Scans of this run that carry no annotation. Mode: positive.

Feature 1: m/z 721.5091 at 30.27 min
```text
184.1000 : 756
255.2814 : 479
338.3901 : 321
364.3466 : 335
366.4307 : 392
385.1264 : 423
415.2661 : 623
437.3968 : 456
465.2997 : 311
475.3244 : 346
575.5737 : 361
597.6447 : 637
605.5696 : 616
636.5989 : 431
638.8991 : 550
652.8727 : 654
661.0002 : 349
661.6018 : 898
663.5714 : 674
702.8431 : 518
703.6935 : 999
704.5951 : 612
```

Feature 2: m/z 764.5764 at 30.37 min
```text
426.3943 : 70
441.6662 : 62
493.7250 : 88
521.7081 : 60
554.9586 : 81
574.3542 : 69
588.8508 : 93
614.5817 : 68
623.6008 : 94
624.2518 : 83
647.3499 : 67
663.5585 : 133
679.4702 : 158
682.4642 : 139
696.0527 : 139
704.4208 : 121
706.7162 : 82
729.9391 : 148
734.6666 : 85
740.1118 : 65
745.7053 : 361
746.7253 : 999
```

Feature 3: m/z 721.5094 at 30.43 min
```text
183.9551 : 473
185.0666 : 294
255.2425 : 199
335.3005 : 170
364.4236 : 490
397.2974 : 220
457.3262 : 198
465.3486 : 318
541.3846 : 214
577.8242 : 187
580.9016 : 389
595.0477 : 295
603.4117 : 169
623.9333 : 216
636.3943 : 635
639.2182 : 947
661.5923 : 411
663.5603 : 999
686.4669 : 197
702.5746 : 482
703.5771 : 319
704.4564 : 356
```

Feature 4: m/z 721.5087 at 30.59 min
```text
184.0877 : 186
366.4119 : 207
397.2753 : 263
415.4042 : 299
437.3057 : 218
466.7606 : 154
554.4549 : 158
579.2308 : 543
580.7328 : 287
599.3101 : 191
615.4930 : 255
623.6276 : 162
636.5088 : 648
638.7203 : 430
639.3840 : 380
647.2977 : 168
661.5698 : 832
663.4676 : 999
685.2810 : 234
687.3812 : 243
702.8751 : 862
704.4659 : 231
```

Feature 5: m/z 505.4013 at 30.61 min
```text
165.1658 : 107
251.2420 : 131
253.0645 : 381
283.2749 : 103
299.1357 : 106
303.0104 : 169
329.2974 : 114
341.1651 : 130
355.1363 : 251
387.1580 : 135
402.0765 : 146
409.3098 : 113
420.3640 : 264
423.2100 : 480
431.4413 : 141
437.4276 : 368
445.4666 : 586
447.1904 : 525
448.0664 : 337
487.5374 : 923
488.4310 : 999
497.1115 : 608
```

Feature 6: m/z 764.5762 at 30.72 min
```text
400.3819 : 97
423.3967 : 92
481.3104 : 191
507.5004 : 91
553.3790 : 195
579.7033 : 122
595.3788 : 117
600.0870 : 148
623.5383 : 107
628.1926 : 90
663.6718 : 92
682.4559 : 356
693.0388 : 130
696.1192 : 192
703.7941 : 286
704.9828 : 379
706.7977 : 98
728.8563 : 140
745.6081 : 337
746.5559 : 999
747.3105 : 250
753.2745 : 104
```

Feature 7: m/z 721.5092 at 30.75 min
```text
184.1393 : 460
364.3739 : 258
365.3647 : 357
397.3878 : 228
437.1936 : 551
465.3976 : 301
571.1417 : 399
576.5790 : 279
593.3270 : 254
595.8293 : 250
605.2628 : 240
623.8296 : 408
636.6104 : 362
638.8864 : 289
639.5939 : 802
653.2822 : 328
654.8558 : 302
661.4075 : 649
663.5776 : 574
665.7697 : 423
679.0324 : 249
703.6912 : 999
```

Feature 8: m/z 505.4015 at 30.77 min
```text
253.1104 : 151
254.9787 : 124
341.0692 : 139
355.2847 : 389
356.0134 : 161
361.3077 : 133
363.1693 : 140
377.3241 : 167
420.2251 : 157
423.0003 : 183
424.0840 : 187
437.0294 : 426
438.3972 : 290
445.1382 : 415
446.2423 : 136
447.2786 : 686
448.2709 : 138
457.4166 : 129
486.2231 : 185
487.3674 : 999
488.3251 : 458
496.7258 : 330
```

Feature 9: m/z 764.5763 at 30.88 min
```text
186.0659 : 144
247.2513 : 130
393.1341 : 111
480.2870 : 139
493.4271 : 96
590.5938 : 99
619.2099 : 105
629.0113 : 96
642.3079 : 97
663.4189 : 193
667.6067 : 106
682.3215 : 210
692.8253 : 129
696.4531 : 214
704.0059 : 251
704.6887 : 278
705.5125 : 372
706.4391 : 101
722.8658 : 99
745.6619 : 575
746.6674 : 999
747.5383 : 214
```

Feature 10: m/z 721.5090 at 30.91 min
```text
363.4214 : 191
365.4373 : 780
381.6591 : 279
387.4020 : 238
397.4103 : 661
403.6663 : 220
465.4713 : 436
517.0946 : 276
577.2576 : 283
589.3203 : 232
595.5842 : 181
615.2552 : 206
623.6025 : 420
636.3705 : 407
639.4020 : 999
640.4865 : 234
653.4074 : 497
661.4289 : 919
663.4893 : 669
693.8499 : 206
702.5981 : 578
703.5977 : 677
```

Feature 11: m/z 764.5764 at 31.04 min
```text
425.0605 : 104
493.5184 : 97
508.5098 : 85
595.5176 : 88
621.4816 : 56
648.4095 : 101
663.4883 : 304
676.7147 : 85
679.3215 : 78
681.2847 : 56
682.3124 : 169
682.9679 : 214
683.7623 : 73
696.2908 : 83
701.7056 : 95
704.4603 : 112
705.4394 : 71
706.5776 : 91
718.9464 : 58
745.6205 : 220
746.6121 : 999
747.5187 : 123
```

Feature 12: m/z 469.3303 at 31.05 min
```text
171.0810 : 29
312.3802 : 24
327.3611 : 20
329.2130 : 999
351.3380 : 23
384.3667 : 40
387.1974 : 186
401.2539 : 22
409.3227 : 63
411.2858 : 200
450.5375 : 33
451.4091 : 111
452.4867 : 39
469.3343 : 537
```

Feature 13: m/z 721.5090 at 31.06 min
```text
184.1056 : 387
359.2287 : 344
365.3766 : 219
383.1837 : 264
397.3995 : 390
437.2247 : 404
496.1392 : 303
549.4368 : 215
557.4222 : 394
574.8245 : 212
579.5419 : 284
581.2249 : 264
619.7831 : 222
639.3825 : 496
639.9914 : 239
653.2592 : 292
660.9920 : 367
661.9296 : 257
663.3707 : 714
677.7017 : 288
702.8145 : 286
703.7012 : 999
```

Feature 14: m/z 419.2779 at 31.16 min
```text
85.0846 : 34
127.1548 : 70
149.0770 : 106
211.1751 : 22
245.1084 : 38
247.2868 : 26
254.9596 : 649
261.1223 : 38
268.9835 : 999
275.1746 : 41
293.1455 : 51
301.2338 : 24
303.2902 : 63
334.1125 : 21
336.3750 : 95
337.0612 : 140
351.1342 : 49
359.3879 : 25
361.2514 : 86
374.3985 : 23
401.2918 : 152
```

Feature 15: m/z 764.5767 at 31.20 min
```text
366.4168 : 138
437.4446 : 141
467.5103 : 84
493.3245 : 132
562.4408 : 92
578.3691 : 85
614.1190 : 128
615.0495 : 112
663.5317 : 358
679.2249 : 149
682.2138 : 458
690.7119 : 88
696.0244 : 115
696.7869 : 308
704.5751 : 404
706.4827 : 169
715.5558 : 143
722.3559 : 86
729.3968 : 84
745.6996 : 326
746.6149 : 999
747.5519 : 161
```

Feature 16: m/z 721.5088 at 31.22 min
```text
164.1278 : 292
364.2888 : 775
366.4106 : 938
397.4359 : 495
437.2095 : 555
463.8715 : 271
479.4447 : 557
571.1517 : 316
579.0916 : 460
581.3730 : 450
601.5838 : 405
636.5414 : 739
639.0255 : 999
639.6771 : 275
653.3016 : 503
661.5693 : 575
663.3906 : 902
665.8270 : 286
685.3337 : 395
702.6740 : 719
703.7359 : 941
704.4527 : 456
```

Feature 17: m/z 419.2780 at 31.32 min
```text
85.0909 : 27
127.1516 : 58
149.0457 : 170
157.1208 : 36
187.0663 : 48
247.1867 : 86
254.9948 : 546
261.1695 : 33
268.9476 : 999
271.0840 : 40
275.1614 : 73
293.1394 : 71
301.2144 : 49
333.9029 : 80
336.3805 : 99
337.2113 : 297
351.0639 : 99
357.2823 : 32
358.7342 : 26
361.0332 : 118
375.0534 : 24
401.3698 : 220
```

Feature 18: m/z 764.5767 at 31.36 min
```text
317.2183 : 59
479.4922 : 61
493.5078 : 55
614.0768 : 55
622.3031 : 84
628.0245 : 91
662.8954 : 64
663.8452 : 186
679.2401 : 153
682.1834 : 115
682.9700 : 255
695.8581 : 113
696.8809 : 96
702.6711 : 54
704.4307 : 120
706.8592 : 171
718.1904 : 105
719.4757 : 98
720.5687 : 55
728.3715 : 74
746.5299 : 999
747.5837 : 93
```

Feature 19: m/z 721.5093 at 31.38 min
```text
363.3849 : 452
397.3268 : 292
437.2878 : 964
438.3633 : 216
483.0603 : 212
515.2454 : 250
533.4583 : 429
551.3484 : 288
571.4061 : 545
577.3268 : 362
580.5206 : 331
581.6099 : 374
597.5558 : 396
623.6914 : 284
637.9745 : 242
639.3115 : 946
653.2856 : 754
661.5048 : 561
663.5184 : 999
702.7753 : 367
703.6381 : 834
704.7228 : 879
```

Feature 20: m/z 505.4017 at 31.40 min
```text
221.1116 : 171
267.8154 : 213
320.1099 : 152
329.3207 : 201
369.0271 : 150
370.7304 : 167
387.1771 : 218
389.1739 : 308
422.3397 : 203
423.1629 : 540
424.1638 : 194
437.0672 : 341
437.6902 : 348
445.2989 : 908
446.7961 : 377
447.5043 : 507
459.5492 : 232
461.3894 : 193
463.3762 : 194
487.5709 : 999
488.5186 : 744
496.8340 : 328
```

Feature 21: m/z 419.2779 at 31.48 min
```text
85.1157 : 131
141.1221 : 46
148.8620 : 101
187.1282 : 42
254.9934 : 693
261.0634 : 46
265.2229 : 31
268.9681 : 999
275.1802 : 112
282.9772 : 53
293.2208 : 95
301.2258 : 101
303.0532 : 40
331.2001 : 39
334.1830 : 54
336.8710 : 477
351.1188 : 73
358.7871 : 52
361.4074 : 70
375.2229 : 39
400.4379 : 86
410.4534 : 75
```

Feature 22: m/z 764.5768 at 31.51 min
```text
219.1590 : 90
403.3869 : 94
482.4854 : 110
497.5226 : 85
522.0253 : 85
596.4075 : 90
605.6226 : 109
615.0738 : 86
623.5442 : 136
643.8826 : 91
663.6006 : 102
682.2194 : 169
683.2269 : 186
696.2299 : 111
697.0783 : 100
701.7697 : 125
704.2288 : 124
705.5598 : 121
706.5491 : 227
718.3885 : 89
745.9690 : 517
746.6618 : 999
```

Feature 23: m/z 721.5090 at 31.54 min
```text
363.2806 : 211
397.3580 : 239
437.3692 : 193
465.3977 : 202
533.3807 : 301
557.1741 : 236
558.3426 : 246
561.5315 : 169
570.4105 : 183
571.5138 : 329
581.8203 : 231
595.0715 : 256
597.5908 : 390
636.3237 : 504
638.1146 : 196
639.3475 : 999
647.5066 : 203
652.7687 : 299
660.8856 : 228
661.5516 : 456
663.4988 : 676
703.6752 : 353
```

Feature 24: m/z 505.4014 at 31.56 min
```text
139.1121 : 186
173.0766 : 205
283.0487 : 231
293.0600 : 227
329.2981 : 280
342.8924 : 242
351.2137 : 210
355.2150 : 348
387.0828 : 205
407.2603 : 184
419.9604 : 187
420.9893 : 312
423.1772 : 904
424.0984 : 220
435.8824 : 337
437.2697 : 996
445.2777 : 739
447.0045 : 693
487.4134 : 678
488.2907 : 999
488.9633 : 215
496.6649 : 540
```

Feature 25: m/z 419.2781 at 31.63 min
```text
127.0935 : 96
137.0356 : 23
148.9363 : 105
186.9886 : 36
190.0805 : 21
254.9507 : 683
268.9559 : 999
275.0345 : 107
293.1726 : 37
301.3211 : 40
321.7400 : 20
333.3608 : 23
337.1761 : 153
338.4165 : 24
345.1679 : 25
349.7890 : 51
350.9681 : 59
359.1769 : 74
361.0521 : 77
363.2572 : 24
401.3122 : 73
402.2898 : 33
```

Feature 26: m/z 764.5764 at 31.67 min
```text
459.2889 : 88
491.5533 : 79
493.5958 : 117
507.5546 : 89
575.4773 : 86
614.0198 : 204
624.6667 : 217
628.9643 : 102
648.4861 : 143
661.5490 : 84
663.4257 : 154
679.3934 : 159
682.1697 : 158
695.4612 : 134
696.3505 : 138
703.5754 : 87
705.9344 : 149
706.5438 : 137
718.5129 : 123
745.8044 : 300
746.6650 : 999
747.5269 : 140
```

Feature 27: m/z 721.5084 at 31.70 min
```text
397.3012 : 431
437.2692 : 503
438.3026 : 164
443.3295 : 136
507.6928 : 164
517.3790 : 133
554.3047 : 226
557.3152 : 135
571.0749 : 222
577.4166 : 147
581.2372 : 214
601.6541 : 130
623.6591 : 328
639.4059 : 999
653.0554 : 899
660.9366 : 281
661.7266 : 310
663.4225 : 391
673.5068 : 128
677.2185 : 157
702.9184 : 228
703.7697 : 403
```

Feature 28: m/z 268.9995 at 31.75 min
```text
104.9925 : 999
118.9716 : 26
186.9958 : 114
```

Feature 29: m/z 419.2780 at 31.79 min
```text
85.0988 : 21
127.0648 : 114
149.0590 : 68
187.0321 : 32
251.0336 : 32
255.0007 : 836
268.9973 : 999
271.1586 : 38
275.0207 : 91
293.3403 : 48
303.1115 : 30
307.2954 : 27
337.1990 : 116
348.2906 : 23
350.9567 : 59
352.4084 : 21
360.3221 : 21
361.1846 : 46
362.3530 : 30
373.4442 : 28
401.4665 : 129
```

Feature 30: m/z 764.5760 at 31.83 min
```text
386.3538 : 85
404.3958 : 78
521.5518 : 87
537.4612 : 78
549.5086 : 139
598.1740 : 94
614.1569 : 86
617.5182 : 102
629.0519 : 115
638.9438 : 187
673.7333 : 105
679.4103 : 157
680.3198 : 80
682.0476 : 255
682.8260 : 103
695.4231 : 103
696.3043 : 90
704.4911 : 247
706.6214 : 148
745.8359 : 703
746.7983 : 999
747.7314 : 112
```

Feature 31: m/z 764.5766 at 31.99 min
```text
347.1267 : 69
473.1364 : 80
493.3535 : 211
555.0154 : 69
614.8471 : 202
624.4714 : 116
635.0983 : 73
663.3836 : 337
679.2730 : 104
682.0419 : 126
682.8620 : 174
695.4814 : 88
696.2658 : 225
696.9979 : 123
704.1453 : 279
706.5910 : 182
720.6483 : 151
730.9639 : 90
734.7923 : 68
745.7029 : 313
746.7005 : 999
747.4551 : 106
```

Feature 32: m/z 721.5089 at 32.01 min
```text
184.0807 : 399
219.1298 : 167
357.0856 : 160
366.4502 : 153
397.2967 : 382
435.2246 : 262
437.2259 : 427
465.3455 : 255
492.4567 : 176
493.3919 : 221
571.3144 : 235
579.4429 : 222
583.6841 : 143
595.2136 : 243
636.3656 : 240
639.2425 : 999
661.5518 : 503
663.6094 : 364
678.7471 : 149
699.6640 : 141
702.8246 : 159
703.6265 : 392
```

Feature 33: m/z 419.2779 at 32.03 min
```text
85.0490 : 43
127.0889 : 99
149.0681 : 93
187.0219 : 25
245.0433 : 31
247.0845 : 26
254.9091 : 601
267.9657 : 74
268.9929 : 999
275.0003 : 84
279.1210 : 36
283.8198 : 26
293.1497 : 53
302.9116 : 55
337.0881 : 160
350.9873 : 101
359.3094 : 71
361.1724 : 57
375.3904 : 57
400.6736 : 49
401.3358 : 94
402.3103 : 61
```

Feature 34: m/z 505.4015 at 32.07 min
```text
225.0063 : 89
281.1808 : 134
285.1747 : 148
303.0809 : 96
331.0637 : 111
341.2471 : 120
355.1628 : 126
405.4102 : 95
417.3578 : 91
421.1463 : 212
423.1513 : 396
432.4035 : 125
437.1422 : 265
444.3611 : 101
445.1808 : 215
446.3554 : 112
447.2755 : 341
457.4706 : 89
462.2587 : 122
487.4445 : 999
488.4395 : 498
496.9693 : 338
```

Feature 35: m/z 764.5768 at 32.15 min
```text
365.3930 : 74
462.3372 : 62
465.2656 : 71
493.5338 : 144
530.4295 : 73
538.3129 : 59
556.5062 : 62
595.1615 : 76
614.2421 : 73
615.0432 : 117
623.3113 : 153
663.6719 : 86
665.7047 : 81
679.2300 : 209
682.1334 : 240
696.1926 : 154
697.1055 : 117
704.4019 : 94
706.4779 : 170
745.5876 : 289
746.6127 : 999
747.3686 : 149
```

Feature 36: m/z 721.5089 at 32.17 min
```text
269.3061 : 209
364.2291 : 211
397.3836 : 505
437.3003 : 494
480.0656 : 328
488.7535 : 272
540.4954 : 245
571.3716 : 341
581.1292 : 697
582.5299 : 210
585.0293 : 312
605.3803 : 264
608.6702 : 262
636.2892 : 305
639.1907 : 999
653.0930 : 602
653.9525 : 246
661.0865 : 664
663.4888 : 931
702.5292 : 321
703.8816 : 398
704.5602 : 257
```

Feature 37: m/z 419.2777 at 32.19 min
```text
85.0810 : 55
127.1272 : 103
148.9913 : 133
245.0385 : 21
255.0090 : 751
261.0157 : 36
267.3154 : 36
268.2391 : 26
269.0415 : 999
274.9928 : 82
293.3273 : 61
303.1450 : 24
321.3121 : 21
333.3229 : 29
337.3140 : 218
345.4138 : 30
351.0770 : 78
361.4105 : 20
362.3590 : 24
378.2749 : 29
401.4189 : 65
410.9434 : 24
```

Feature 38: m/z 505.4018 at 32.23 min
```text
253.0783 : 145
291.1473 : 161
335.3918 : 160
355.1852 : 369
355.9933 : 172
379.3311 : 234
389.2303 : 240
390.3604 : 149
420.1894 : 366
423.1879 : 999
424.1337 : 193
433.3515 : 158
436.7310 : 278
437.3977 : 300
443.7085 : 275
445.3890 : 440
446.2435 : 233
447.1197 : 211
448.0842 : 211
487.6532 : 623
488.4272 : 759
497.1601 : 426
```

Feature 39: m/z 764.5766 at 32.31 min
```text
185.1014 : 96
438.4344 : 87
463.1498 : 92
507.6677 : 81
548.6546 : 88
567.0945 : 125
579.7702 : 85
595.4146 : 93
621.2373 : 112
623.6479 : 268
627.9382 : 127
629.4393 : 87
663.7697 : 221
673.7262 : 100
682.2187 : 527
696.2632 : 348
704.6681 : 110
706.1754 : 174
728.5918 : 133
745.7250 : 461
746.6357 : 999
747.4698 : 435
```

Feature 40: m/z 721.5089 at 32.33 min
```text
184.2003 : 181
367.2937 : 178
395.3405 : 224
397.3820 : 664
401.2602 : 160
437.3254 : 423
443.2986 : 243
451.2574 : 158
465.5030 : 203
509.3513 : 168
571.0927 : 527
577.6033 : 332
581.3743 : 155
636.6549 : 202
639.3890 : 999
653.1177 : 374
660.9190 : 452
661.5869 : 708
663.4124 : 742
702.7239 : 418
703.8170 : 597
704.5282 : 191
```

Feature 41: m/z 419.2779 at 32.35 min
```text
85.0914 : 62
127.1024 : 143
149.0167 : 179
172.0907 : 29
197.2144 : 49
254.9589 : 945
268.9534 : 999
275.0737 : 130
287.3127 : 25
293.2492 : 139
301.1603 : 52
303.3694 : 45
321.2542 : 37
334.1365 : 31
336.3235 : 93
337.1970 : 282
350.9839 : 79
358.9033 : 78
361.2145 : 46
392.2379 : 26
401.4661 : 178
402.2659 : 24
```

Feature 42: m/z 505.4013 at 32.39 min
```text
237.2130 : 121
255.0876 : 133
311.0538 : 92
341.0607 : 139
361.3217 : 92
363.2800 : 138
369.0433 : 90
370.7986 : 307
379.2125 : 212
399.9630 : 173
415.1367 : 96
420.1867 : 275
423.0368 : 614
433.3132 : 94
437.0674 : 446
438.1929 : 175
445.3840 : 593
446.2521 : 91
447.3415 : 841
487.4334 : 999
488.4629 : 509
496.9715 : 179
```

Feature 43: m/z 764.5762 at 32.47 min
```text
505.6095 : 58
507.3414 : 60
611.1671 : 76
614.9624 : 105
622.8884 : 60
638.5755 : 82
663.4631 : 229
678.9106 : 147
682.2559 : 153
682.9332 : 201
687.9708 : 54
696.2912 : 120
696.9305 : 103
704.1796 : 119
704.7858 : 57
706.5059 : 72
722.7091 : 59
734.5424 : 51
741.8479 : 57
745.7341 : 278
746.6157 : 999
747.5002 : 109
```

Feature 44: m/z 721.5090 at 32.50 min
```text
373.3265 : 182
397.4475 : 705
437.3593 : 320
465.3055 : 261
533.5662 : 176
545.6755 : 192
551.8686 : 242
557.1693 : 444
562.4712 : 174
579.1161 : 243
580.6570 : 296
595.6650 : 236
633.7007 : 185
639.4424 : 999
653.1903 : 914
661.0536 : 282
662.9188 : 326
663.5885 : 639
685.9052 : 253
691.8268 : 207
703.0905 : 168
703.6986 : 657
```

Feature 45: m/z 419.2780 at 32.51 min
```text
127.1522 : 133
148.9901 : 76
167.0302 : 29
173.1150 : 24
190.9577 : 37
195.0273 : 30
255.0239 : 973
268.9906 : 999
275.1545 : 96
289.1684 : 38
293.1334 : 47
301.1288 : 44
332.2350 : 35
333.8270 : 31
337.2568 : 207
345.2177 : 56
351.0400 : 45
359.0575 : 109
361.2570 : 40
383.0699 : 57
400.2924 : 31
401.4031 : 196
```

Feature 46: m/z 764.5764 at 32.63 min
```text
297.1408 : 56
335.4070 : 108
423.2597 : 81
508.6130 : 54
613.8979 : 80
621.5129 : 81
623.3229 : 80
628.9183 : 106
639.3644 : 142
663.5627 : 107
679.5177 : 76
682.3989 : 160
696.2219 : 113
697.2030 : 109
703.7368 : 198
704.6956 : 179
706.8044 : 76
722.8315 : 61
745.7581 : 443
746.6005 : 999
747.5181 : 167
748.6885 : 80
```

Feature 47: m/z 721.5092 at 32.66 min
```text
184.1416 : 382
363.6802 : 430
371.3134 : 331
397.2285 : 563
437.3388 : 363
450.4594 : 385
523.5173 : 320
529.7014 : 327
571.4548 : 893
597.7687 : 355
601.5729 : 421
605.5427 : 358
636.2202 : 521
639.2314 : 878
647.5923 : 373
652.7773 : 635
653.4723 : 337
660.8939 : 518
663.5342 : 999
685.5652 : 483
702.8823 : 408
703.7573 : 458
```

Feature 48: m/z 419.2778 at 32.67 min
```text
127.1494 : 57
148.9857 : 98
247.2192 : 28
254.9144 : 719
268.9897 : 999
275.1456 : 77
279.2205 : 51
293.2181 : 75
301.2261 : 50
334.2185 : 27
336.2204 : 62
337.1203 : 108
351.0651 : 93
359.1691 : 66
361.2002 : 30
372.0782 : 24
373.3087 : 21
383.3443 : 69
401.2270 : 165
402.2327 : 26
```

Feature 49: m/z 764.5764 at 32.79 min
```text
409.3950 : 79
493.4396 : 64
498.3186 : 64
607.3763 : 69
614.0985 : 96
614.8597 : 148
638.2843 : 69
647.5103 : 67
663.4827 : 312
674.6636 : 64
676.7523 : 120
679.1870 : 68
679.9535 : 65
681.9588 : 100
696.0012 : 261
697.0575 : 99
704.7050 : 222
706.6594 : 159
730.8043 : 80
745.5151 : 210
746.6945 : 999
747.7028 : 62
```

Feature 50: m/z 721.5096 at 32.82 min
```text
357.2734 : 291
366.3142 : 158
397.3574 : 210
437.2342 : 585
464.3008 : 403
465.3347 : 327
469.3842 : 166
479.4598 : 293
539.6602 : 157
577.6771 : 152
578.3751 : 157
579.3898 : 243
581.3260 : 363
583.5120 : 148
603.7523 : 171
639.1781 : 999
641.5590 : 221
653.1624 : 960
663.4801 : 241
664.2830 : 155
702.6666 : 261
703.6105 : 616
```

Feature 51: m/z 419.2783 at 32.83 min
```text
127.1681 : 74
149.0435 : 107
173.0774 : 22
187.0900 : 27
255.0781 : 524
261.1901 : 22
267.9207 : 39
269.0018 : 999
275.2531 : 97
293.2441 : 24
302.9118 : 43
337.2618 : 108
351.0679 : 75
359.0840 : 39
360.2320 : 21
401.3733 : 47
```

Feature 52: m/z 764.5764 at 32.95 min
```text
279.2149 : 66
518.1625 : 66
535.3586 : 88
595.4703 : 71
599.6447 : 69
623.5458 : 142
624.5468 : 131
629.0807 : 129
647.2735 : 69
648.3790 : 108
663.7645 : 81
676.6823 : 68
679.3068 : 104
681.2156 : 212
682.3853 : 242
683.2520 : 126
697.1917 : 170
704.4188 : 230
705.6058 : 91
745.6593 : 391
746.7203 : 999
747.7006 : 77
```

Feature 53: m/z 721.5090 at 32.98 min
```text
322.7786 : 231
379.1690 : 161
397.3066 : 235
437.3365 : 410
465.4006 : 269
492.4961 : 179
571.2103 : 170
575.6758 : 186
581.2571 : 380
585.1118 : 263
594.0848 : 160
636.3108 : 207
638.0236 : 198
639.3324 : 999
652.3090 : 188
653.3160 : 381
660.9573 : 173
661.7269 : 327
663.4608 : 217
677.4286 : 272
703.5529 : 566
704.5722 : 273
```

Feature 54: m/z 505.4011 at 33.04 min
```text
253.2210 : 227
254.9018 : 116
318.2074 : 194
355.0371 : 413
355.8839 : 174
357.1984 : 117
377.0427 : 110
405.2497 : 182
418.9807 : 126
420.1180 : 188
423.2722 : 824
435.0908 : 133
437.2282 : 751
444.9412 : 442
446.5057 : 319
447.2393 : 252
448.0400 : 251
461.0034 : 206
486.5726 : 305
487.5357 : 999
488.5249 : 748
497.1239 : 185
```

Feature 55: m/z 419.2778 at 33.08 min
```text
85.1044 : 54
127.1285 : 119
149.0589 : 121
173.0324 : 27
255.0072 : 795
265.1778 : 24
269.0248 : 999
275.2159 : 38
293.1426 : 95
301.2163 : 33
321.3841 : 21
331.3957 : 54
334.1143 : 41
337.2959 : 193
345.3279 : 34
351.1367 : 106
359.1954 : 84
361.1435 : 105
390.4694 : 23
399.2513 : 38
401.4078 : 90
402.3414 : 58
```

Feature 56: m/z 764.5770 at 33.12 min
```text
461.2492 : 52
493.7356 : 48
601.0433 : 70
615.0474 : 159
623.4127 : 77
628.0005 : 112
628.9310 : 92
638.3828 : 82
648.7415 : 67
663.5778 : 267
678.6165 : 53
679.4205 : 215
682.1254 : 119
683.1475 : 132
696.6599 : 205
697.4737 : 68
704.3972 : 87
706.3717 : 267
737.8845 : 49
745.6127 : 325
746.5780 : 999
747.3845 : 123
```

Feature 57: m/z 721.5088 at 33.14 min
```text
290.9388 : 59
364.3074 : 158
366.4230 : 103
397.4243 : 122
401.3470 : 68
437.2394 : 156
447.4045 : 95
502.8471 : 109
505.6754 : 177
513.3193 : 60
557.4025 : 115
581.4199 : 86
605.2111 : 58
634.8528 : 62
636.2056 : 68
639.1860 : 297
640.0808 : 76
653.0426 : 208
661.3912 : 265
663.6013 : 322
703.5283 : 59
721.5039 : 999
```

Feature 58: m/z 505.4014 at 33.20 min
```text
227.1375 : 102
253.1232 : 134
255.1224 : 147
321.1100 : 123
327.3981 : 228
341.1311 : 188
358.3312 : 105
365.0845 : 210
385.1836 : 144
387.3084 : 108
389.1693 : 101
417.4254 : 213
423.2131 : 999
424.1269 : 112
435.9381 : 102
437.2701 : 878
445.3031 : 563
447.3021 : 483
486.8286 : 199
487.5244 : 641
488.4312 : 579
496.8934 : 397
```

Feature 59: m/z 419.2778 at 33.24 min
```text
127.1689 : 88
149.0991 : 56
173.1643 : 27
186.9457 : 20
254.0483 : 40
254.9735 : 662
265.3265 : 24
269.0192 : 999
275.1833 : 105
289.2022 : 53
293.1041 : 72
301.2484 : 52
331.3776 : 20
336.9034 : 204
351.1392 : 53
359.0131 : 101
360.0611 : 55
361.3763 : 62
378.2765 : 24
400.3900 : 31
```

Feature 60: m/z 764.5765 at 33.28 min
```text
219.2251 : 88
493.5570 : 85
521.5690 : 154
533.0582 : 66
600.3252 : 146
607.5511 : 68
614.4206 : 66
628.2072 : 150
642.8862 : 126
663.5427 : 212
679.3353 : 170
680.6796 : 138
681.7404 : 128
682.4958 : 237
683.5207 : 96
690.6141 : 67
696.3648 : 72
704.4834 : 106
734.6121 : 187
745.7095 : 748
746.6478 : 999
747.7412 : 138
```

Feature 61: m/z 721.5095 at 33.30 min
```text
364.3870 : 254
397.3568 : 305
428.2917 : 114
437.3270 : 504
464.4102 : 186
541.4882 : 142
557.2037 : 154
575.5380 : 318
580.9971 : 248
585.3350 : 111
595.3007 : 166
601.5927 : 163
603.3852 : 260
631.1859 : 220
636.3040 : 298
639.2932 : 999
640.5287 : 226
653.0349 : 531
661.1965 : 364
663.4493 : 561
702.8330 : 215
703.6888 : 399
```

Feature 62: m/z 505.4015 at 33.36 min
```text
281.1860 : 185
340.0342 : 318
341.1982 : 336
354.8455 : 219
365.3353 : 187
369.1093 : 399
385.2717 : 176
418.4678 : 142
420.1153 : 375
423.1858 : 999
434.6679 : 194
437.2177 : 455
437.9875 : 166
445.2812 : 472
446.4598 : 343
447.3473 : 466
461.3328 : 256
462.3147 : 147
486.6850 : 170
487.4426 : 793
488.4375 : 925
497.0252 : 296
```

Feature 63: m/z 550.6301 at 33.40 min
```text
550.4669 : 7
550.6302 : 999
550.7546 : 12
550.7835 : 7
```

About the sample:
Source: Homo sapiens
Acquired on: LTQ Orbitrap Velos
Preparation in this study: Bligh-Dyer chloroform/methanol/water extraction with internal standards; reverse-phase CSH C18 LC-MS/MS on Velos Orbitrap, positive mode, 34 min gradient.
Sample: treatment: viral protein S plasmid; time: 48 h; material: cells; strain: HEK293T
Study: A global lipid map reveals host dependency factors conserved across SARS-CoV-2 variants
